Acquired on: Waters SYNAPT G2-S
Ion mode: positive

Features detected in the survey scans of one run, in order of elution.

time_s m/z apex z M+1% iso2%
744 121.0401 9.4e2 - - -
744 403.0704 4.8e2 - - -
744 170.1177 4.7e2 - - -
744 182.9877 4.1e2 - - -
744 145.0995 4.1e2 - - -
744 212.1645 3.9e2 - - -
747 359.1231 8.6e2 - - -
747 418.0442 5.9e2 - - -
747 181.9981 5.2e2 - - -
747 799.2493 4.7e2 - - -
747 495.0207 4.7e2 - - -
747 130.0495 3.9e2 - - -
747 125.1072 3.6e2 - - -
751 601.3321 8.1e2 - - -
751 178.1439 6.2e2 - - -
751 477.2958 4.3e2 - - -
751 365.0517 3.9e2 - - -
751 520.3284 2.7e2 - - -
756 240.2670 7.6e2 - - -
756 204.1127 6.7e2 - - -
756 838.2289 5.1e2 - - -
756 237.1982 4.7e2 - - -
756 309.1808 4.2e2 - - -
756 206.1202 4.2e2 - - -
756 209.2014 4.0e2 - - -
759 241.2352 8.7e2 - - -
759 154.1220 4.1e2 - - -
759 163.9890 4.0e2 - - -
759 367.0629 3.2e2 - - -
759 227.2023 2.8e2 - - -
759 191.0197 2.6e2 - - -
764 371.2261 6.1e2 - - -
764 220.9912 3.9e2 - - -
764 167.1544 3.8e2 - - -
764 261.1961 3.6e2 - - -
764 305.1857 3.2e2 - - -
767 343.2946 8.4e2 - - -
767 146.9807 5.5e2 - - -
767 178.0042 5.4e2 - - -
767 309.1885 5.0e2 - - -
767 239.1481 4.5e2 - - -
767 164.1277 4.1e2 - - -
767 752.2333 3.9e2 - - -
767 153.8601 3.8e2 - - -
767 327.0771 3.5e2 - - -
767 111.0750 3.4e2 - - -
767 257.9537 2.8e2 - - -
772 206.0544 1.1e3 - - -
772 837.2277 7.8e2 - - -
772 512.4135 7.3e2 - - -
772 223.0446 6.7e2 - - -
772 307.2013 5.9e2 - - -
772 166.1593 5.0e2 - - -
772 157.0430 4.7e2 - - -
772 325.2109 4.5e2 - - -
772 290.1756 3.5e2 - - -
772 254.1376 3.1e2 - - -
772 275.1044 2.2e2 - - -
776 227.1830 1.2e3 - - -
776 250.1801 3.6e2 - - -
776 550.3383 3.5e2 - - -
776 184.1698 3.2e2 - - -
779 210.1570 8.3e2 - - -
779 311.2033 4.9e2 - - -
779 151.8619 4.7e2 - - -
779 306.3063 4.5e2 - - -
779 292.1900 4.0e2 - - -
779 234.1851 3.3e2 - - -
784 176.1071 4.5e2 - - -
784 151.0967 4.2e2 - - -
784 476.3027 3.5e2 - - -
784 489.2870 3.3e2 - - -
784 313.1828 3.1e2 - - -
787 837.2467 5.4e2 - - -
787 252.1958 4.7e2 - - -
787 152.9675 2.3e2 - - -
792 127.0733 7.8e2 - - -
792 209.1661 7.2e2 - - -
792 158.9508 7.1e2 - - -
792 285.0002 6.3e2 - - -
792 722.5121 6.3e2 - - -
792 192.1380 4.5e2 - - -
792 182.0817 4.3e2 - - -
792 236.1492 3.6e2 - - -
792 248.1627 2.4e2 - - -
792 385.0611 2.4e2 - - -
792 114.0915 2.1e2 - - -
796 158.9533 7.2e2 - - -
796 710.2004 5.3e2 - - -
796 251.0444 5.0e2 - - -
796 363.3094 4.6e2 - - -
796 600.4660 3.7e2 - - -
800 196.8797 5.4e2 - - -
800 236.1644 5.2e2 - - -
800 178.1236 3.9e2 - - -
800 409.0604 2.9e2 - - -
804 236.9274 4.2e2 - - -
807 445.2624 6.2e2 - - -
807 537.0691 2.7e2 - - -
807 247.0465 2.5e2 - - -
812 206.1172 7.8e2 - - -
812 181.1334 5.2e2 - - -
812 332.9521 4.3e2 - - -
812 231.0659 4.2e2 - - -
812 415.2528 3.3e2 - - -
812 430.1594 3.1e2 - - -
816 233.9546 8.0e2 - - -
816 346.3088 6.6e2 - - -
816 283.0113 6.5e2 - - -
816 327.1986 6.4e2 - - -
816 212.9875 6.3e2 - - -
816 119.0886 5.9e2 - - -
816 506.3142 4.9e2 - - -
816 111.0922 4.8e2 - - -
816 249.1959 4.1e2 - - -
816 195.1856 4.1e2 - - -
816 173.1301 4.1e2 - - -
816 489.2903 4.1e2 - - -
816 136.0620 3.5e2 - - -
816 594.3674 3.5e2 - - -
816 710.2063 3.2e2 - - -
820 265.0008 9.7e2 - - -
820 309.1758 7.7e2 - - -
820 837.2313 7.4e2 - - -
820 376.9964 5.9e2 - - -
820 360.0263 5.4e2 - - -
820 268.9786 5.1e2 - - -
820 174.9725 4.3e2 - - -
820 324.3304 3.0e2 - - -
820 152.0706 2.8e2 - - -
824 401.2363 7.5e2 - - -
824 384.0613 5.1e2 - - -
824 198.9195 4.6e2 - - -
824 462.2880 4.6e2 - - -
824 328.2088 4.3e2 - - -
824 238.1802 4.0e2 - - -
824 495.0181 3.9e2 - - -
824 187.1267 3.9e2 - - -
824 287.1623 3.8e2 - - -
824 247.0629 3.7e2 - - -
824 145.0999 3.5e2 - - -
824 266.9599 2.9e2 - - -
829 468.3885 6.4e2 - - -
829 371.3261 6.2e2 - - -
829 153.0909 4.1e2 - - -
829 195.1131 4.0e2 - - -
829 224.1646 3.9e2 - - -
829 786.5922 2.8e2 - - -
832 265.0349 9.5e2 - - -
832 144.9824 8.8e2 - - -
832 400.0356 6.1e2 - - -
832 495.0228 5.9e2 - - -
832 200.1279 5.8e2 - - -
832 154.0866 5.6e2 - - -
832 171.9779 5.4e2 - - -
832 125.0601 5.2e2 - - -
832 170.1371 4.6e2 - - -
832 184.1700 4.4e2 - - -
832 451.3603 3.6e2 - - -
832 137.0964 3.6e2 - - -
832 188.0032 2.9e2 - - -
836 139.0505 1.1e3 - - -
836 199.1804 5.4e2 - - -
836 401.0320 4.8e2 - - -
836 214.2528 4.1e2 - - -
836 477.0127 3.9e2 - - -
836 191.0190 3.7e2 - - -
836 235.9149 3.3e2 - - -
840 157.9618 9.8e2 - - -
840 296.1679 9.3e2 - - -
840 195.0135 6.5e2 - - -
840 836.2483 6.2e2 - - -
840 139.1238 3.6e2 - - -
840 415.2509 2.9e2 - - -
844 154.9825 8.2e2 - - -
844 241.2334 7.3e2 - - -
844 220.9907 6.9e2 - - -
844 358.3034 6.0e2 - - -
844 297.1451 5.6e2 - - -
844 307.2020 4.9e2 - - -
844 164.1071 4.5e2 - - -
844 154.1227 3.7e2 - - -
844 223.0078 3.5e2 - - -
844 424.3611 2.4e2 - - -
849 172.1084 5.8e2 - - -
849 180.1024 4.9e2 - - -
849 714.4767 3.3e2 - - -
852 158.1287 9.2e2 - - -
852 193.1555 5.0e2 - - -
852 231.2511 4.5e2 - - -
852 253.1423 3.9e2 - - -
852 689.1987 3.7e2 - - -
852 206.1377 3.6e2 - - -
852 268.9772 2.9e2 - - -
857 184.9936 9.3e2 - - -
857 158.9589 7.6e2 - - -
857 836.2162 4.1e2 - - -
857 514.5326 3.2e2 - - -
857 182.0814 2.8e2 - - -
860 307.0474 1.0e3 - - -
860 280.0960 6.6e2 - - -
860 193.1327 5.2e2 - - -
860 163.9886 4.3e2 - - -
860 273.1676 3.5e2 - - -
864 206.0363 1.1e3 - - -
864 219.0499 9.3e2 - - -
864 779.5052 5.5e2 - - -
864 247.0447 3.3e2 - - -
864 281.1853 3.2e2 - - -
869 296.1722 1.1e3 - - -
869 216.9285 8.6e2 - - -
869 357.2100 6.3e2 - - -
869 404.1744 5.1e2 - - -
869 321.9114 4.6e2 - - -
869 178.0040 4.4e2 - - -
869 258.9160 3.6e2 - - -
872 116.0713 6.9e2 - - -
872 358.3071 6.4e2 - - -
872 229.1546 6.1e2 - - -
872 228.1709 6.0e2 - - -
872 296.2939 6.0e2 - - -
872 158.9509 4.9e2 - - -
872 122.0818 4.6e2 - - -
872 119.0865 4.5e2 - - -
872 290.1749 4.3e2 - - -
872 136.0617 3.3e2 - - -
872 269.2658 3.1e2 - - -
877 375.0974 9.0e2 - - -
877 252.1952 5.1e2 - - -
877 198.9180 4.5e2 - - -
877 399.2483 4.4e2 - - -
877 238.1807 4.1e2 - - -
877 176.1277 3.9e2 - - -
877 254.1376 3.6e2 - - -
880 252.1709 1.0e3 - - -
880 779.5977 9.3e2 - - -
880 223.0453 9.2e2 - - -
880 356.9881 7.3e2 - - -
880 360.0239 7.0e2 - - -
880 133.0996 5.3e2 - - -
880 164.0917 4.2e2 - - -
880 222.9537 3.7e2 - - -
880 292.1903 3.1e2 - - -
885 418.0512 7.5e2 - - -
885 340.1964 4.8e2 - - -
885 160.9014 4.5e2 - - -
885 550.3394 3.6e2 - - -
885 779.8714 2.8e2 - - -
889 605.3084 1.1e3 2 83 -
889 779.5130 7.1e2 - - -
889 343.2917 6.0e2 - - -
889 249.1957 5.2e2 - - -
889 506.2752 5.2e2 - - -
889 407.3360 4.3e2 - - -
889 286.3100 4.0e2 - - -
889 332.9502 3.9e2 - - -
892 241.2355 1.0e3 - - -
892 122.9568 4.8e2 - - -
892 163.0755 3.6e2 - - -
897 279.0111 1.1e3 - - -
897 419.0434 7.3e2 - - -
897 258.2752 6.4e2 - - -
897 168.0476 4.6e2 - - -
897 400.0329 4.5e2 - - -
897 118.0660 4.1e2 - - -
897 273.1658 3.6e2 - - -
897 430.2417 3.0e2 - - -
897 594.3648 2.8e2 - - -
901 228.0895 1.1e3 - - -
901 418.0391 5.9e2 - - -
901 212.9875 5.6e2 - - -
901 225.1475 3.0e2 - - -
905 189.1343 9.9e2 - - -
905 418.0453 8.8e2 - - -
905 105.9541 8.8e2 - - -
905 402.0721 8.5e2 - - -
905 316.9779 8.2e2 - - -
905 359.1208 7.5e2 - - -
905 365.0492 5.7e2 - - -
905 225.1954 4.7e2 - - -
905 184.1699 4.0e2 - - -
905 538.1671 3.7e2 - - -
905 206.0837 3.2e2 - - -
905 452.9750 2.5e2 - - -
909 348.3259 5.7e2 - - -
909 361.0228 4.2e2 - - -
909 332.1820 3.8e2 - - -
909 251.1762 3.5e2 - - -
909 179.1281 2.9e2 - - -
914 764.2074 7.2e2 - - -
914 105.0340 4.1e2 - - -
914 254.9752 4.0e2 - - -
914 125.0606 3.6e2 - - -
914 154.1235 3.6e2 - - -
914 229.0496 2.7e2 - - -
917 413.2648 7.9e2 - - -
917 224.1260 6.2e2 - - -
917 199.1318 6.0e2 - - -
917 103.0759 5.5e2 - - -
917 170.1368 4.8e2 - - -
917 327.1977 4.4e2 - - -
917 786.5879 3.2e2 - - -
921 800.2415 1.1e3 - - -
921 181.1581 5.9e2 - - -
921 403.0685 5.1e2 - - -
921 459.4719 4.5e2 - - -
921 750.5202 3.6e2 - - -
925 233.9145 7.3e2 - - -
925 838.2222 6.9e2 - - -
929 429.2349 6.9e2 - - -
929 842.6981 3.3e2 - - -
934 797.6562 5.0e2 - - -
934 242.2836 4.9e2 - - -
934 740.6720 4.7e2 - - -
937 787.6147 1.0e3 - - -
937 766.6844 9.7e2 - - -
937 818.7150 6.4e2 - - -
937 833.7384 6.0e2 - - -
937 785.6634 5.6e2 - - -
937 284.0478 4.6e2 - - -
937 761.5954 4.5e2 - - -
937 178.1220 3.6e2 - - -
942 804.6416 1.0e3 1 66 -
942 754.6857 1.0e3 - - -
942 211.9131 9.9e2 - - -
942 825.6904 9.7e2 1 70 -
942 839.6428 9.2e2 1 53 -
942 775.6129 8.8e2 1 61 -
942 787.6717 7.9e2 - - -
942 235.9125 7.6e2 - - -
942 505.1047 7.3e2 - - -
942 269.9778 7.3e2 - - -
942 811.6777 6.5e2 - - -
942 345.9895 6.0e2 - - -
942 250.9409 6.0e2 - - -
942 819.7208 5.4e2 - - -
942 842.6497 5.2e2 - - -
942 151.8622 4.5e2 - - -
942 402.9798 3.7e2 - - -
945 237.0786 1.1e3 - - -
945 799.6731 9.9e2 1 56 -
945 209.9144 8.9e2 - - -
945 368.4227 8.8e2 - - -
945 537.4831 8.6e2 - - -
945 835.7326 7.4e2 - - -
945 807.7122 7.0e2 - - -
945 192.9796 6.5e2 - - -
945 475.0011 5.7e2 - - -
945 792.7087 5.5e2 - - -
945 306.3064 4.1e2 - - -
945 179.1186 3.9e2 - - -
949 343.0143 1.1e3 - - -
949 813.6913 1.1e3 1 70 -
949 523.4711 1.0e3 - - -
949 223.0631 9.1e2 - - -
949 120.9825 8.7e2 - - -
949 252.9393 6.1e2 - - -
949 224.0608 5.0e2 - - -
949 222.0842 4.2e2 - - -
954 371.1005 1.1e3 1 37 -
954 804.6512 1.1e3 1 65 -
954 267.9984 1.0e3 - - -
954 328.9623 9.7e2 - - -
954 829.7126 9.6e2 1 81 -
954 549.4866 9.0e2 - - -
954 839.7112 7.7e2 1 60 62
954 668.6158 7.5e2 1 59 -
954 308.0248 7.3e2 - - -
954 210.9904 6.3e2 - - -
954 563.5028 5.3e2 - - -
954 813.6150 4.4e2 - - -
954 122.9807 4.3e2 - - -
954 200.1276 3.3e2 - - -
957 537.4874 9.9e2 1 37 -
957 577.5185 9.9e2 1 49 -
957 291.9932 9.0e2 - - -
957 286.9877 8.2e2 - - -
957 841.7243 8.0e2 - - -
957 223.0268 7.4e2 - - -
957 843.7326 7.3e2 - - -
957 282.9929 7.3e2 - - -
957 325.9859 6.5e2 - - -
957 603.5332 6.4e2 - - -
957 283.0295 5.6e2 - - -
957 509.4553 4.1e2 - - -
962 565.5162 8.7e2 - - -
962 556.4379 6.0e2 - - -
962 191.0012 5.8e2 - - -
962 842.7136 4.5e2 - - -
962 254.1380 3.1e2 - - -
966 301.0036 6.1e2 - - -
966 577.5093 4.6e2 - - -
970 358.0127 8.6e2 - - -
970 457.2699 5.8e2 - - -
970 846.7425 5.2e2 - - -
970 711.2080 4.8e2 - - -
970 726.2213 3.3e2 - - -
970 123.0803 3.3e2 - - -
974 152.1071 8.9e2 - - -
974 431.0854 7.7e2 - - -
